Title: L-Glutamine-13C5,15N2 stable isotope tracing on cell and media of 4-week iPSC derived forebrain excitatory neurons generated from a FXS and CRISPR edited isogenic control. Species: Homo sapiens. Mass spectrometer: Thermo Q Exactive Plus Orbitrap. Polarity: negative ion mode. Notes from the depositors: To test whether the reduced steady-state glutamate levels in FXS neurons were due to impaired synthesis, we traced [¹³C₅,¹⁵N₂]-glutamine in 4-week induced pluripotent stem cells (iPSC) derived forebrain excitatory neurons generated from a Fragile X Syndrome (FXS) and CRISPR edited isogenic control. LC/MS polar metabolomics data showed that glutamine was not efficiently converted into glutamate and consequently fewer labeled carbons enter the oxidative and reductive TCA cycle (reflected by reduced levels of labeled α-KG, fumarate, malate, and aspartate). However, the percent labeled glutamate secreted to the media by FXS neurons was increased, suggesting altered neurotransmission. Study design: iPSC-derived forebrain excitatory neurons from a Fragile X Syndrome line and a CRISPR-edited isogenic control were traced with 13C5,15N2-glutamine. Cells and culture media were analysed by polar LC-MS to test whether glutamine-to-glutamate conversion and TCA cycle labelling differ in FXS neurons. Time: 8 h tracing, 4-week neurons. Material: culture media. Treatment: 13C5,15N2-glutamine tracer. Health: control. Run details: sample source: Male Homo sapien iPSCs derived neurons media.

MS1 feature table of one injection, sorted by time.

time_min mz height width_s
0.16 96.019 1.5e5 24
0.16 156.031 1.4e5 9
0.16 192.052 1.0e5 7
0.16 260.115 1.0e5 7
0.16 106.075 9.8e4 6
0.16 195.052 9.7e4 7
0.16 235.083 8.4e4 4
0.18 141.020 2.3e5 36
0.18 144.043 1.5e5 35
0.18 133.014 1.4e5 13
0.18 188.065 1.3e5 7
0.18 163.025 1.3e5 17
0.18 197.046 1.3e5 7
0.18 192.041 1.2e5 19
0.18 132.029 1.2e5 6
0.18 93.019 1.1e5 26
0.18 145.039 1.0e5 7
0.18 185.154 1.0e5 12
0.18 126.066 9.4e4 7
0.18 242.116 9.2e4 4
0.18 229.121 8.2e4 4
0.23 262.095 8.2e4 9
0.25 147.019 1.1e5 14
0.30 165.066 1.3e5 7
0.30 211.081 1.3e5 29
0.30 202.109 1.3e5 10
0.30 185.057 1.2e5 24
0.30 188.065 1.1e5 22
0.30 95.979 9.1e4 10
0.30 251.069 8.4e4 4
0.30 295.107 8.2e4 4
0.32 154.086 1.2e5 13
0.32 167.045 1.1e5 13
0.32 203.076 9.4e4 17
0.32 228.053 9.3e4 16
0.32 166.098 9.3e4 6
0.35 134.046 3.0e5 12
0.35 132.029 1.7e5 6
0.35 174.086 1.5e5 27
0.35 178.081 1.5e5 14
0.35 126.066 1.5e5 24
0.35 125.054 1.3e5 14
0.35 162.041 1.2e5 17
0.37 99.055 1.9e5 30
0.37 139.014 1.6e5 17
0.37 112.998 1.4e5 26
0.37 181.072 1.2e5 12
0.37 106.016 1.2e5 26
0.37 82.048 1.0e5 30
0.37 178.098 1.0e5 16
0.37 228.100 9.8e4 9
0.37 166.025 9.8e4 20
0.40 106.048 2.7e5 9
0.40 186.067 1.8e5 42
0.40 77.013 1.4e5 12
0.40 106.004 1.3e5 20
0.40 117.928 1.2e5 20
0.40 310.142 9.0e4 4
0.42 211.062 1.4e5 12
0.44 145.015 1.3e5 22
0.44 130.050 9.8e4 7
0.47 142.061 1.1e5 6
0.49 106.036 2.8e5 7
0.49 126.055 1.3e5 29
0.49 166.098 1.1e5 6
0.49 133.014 1.1e5 6
0.49 192.052 1.1e5 23
0.49 205.109 1.0e5 29
0.49 233.068 1.0e5 18
0.49 185.070 1.0e5 9
0.49 202.109 9.1e4 7
0.49 71.012 9.0e4 12
0.49 91.012 8.3e4 6
0.49 267.111 8.2e4 4
0.52 121.029 2.8e5 26
0.52 106.044 2.5e5 27
0.52 165.066 1.5e5 17
0.52 195.088 1.1e5 7
0.52 140.034 1.1e5 7
0.52 178.098 1.0e5 12
0.52 247.095 1.0e5 17
0.52 243.064 8.9e4 7
0.52 225.078 8.7e4 6
0.54 100.984 1.3e5 6
0.56 167.045 1.5e5 27
0.56 130.050 1.2e5 16
0.56 229.109 8.9e4 9
0.59 72.992 1.6e5 17
0.59 143.082 9.9e4 22
0.59 137.058 9.2e4 6
0.61 73.016 5.8e5 42
0.61 132.029 1.5e5 25
0.61 178.081 1.3e5 9
0.61 217.109 1.1e5 19
0.61 80.000 9.2e4 6
0.64 204.052 1.1e5 14
0.64 142.061 1.0e5 10
0.66 139.014 1.4e5 17
0.66 211.082 8.6e4 13
0.66 248.115 8.4e4 4
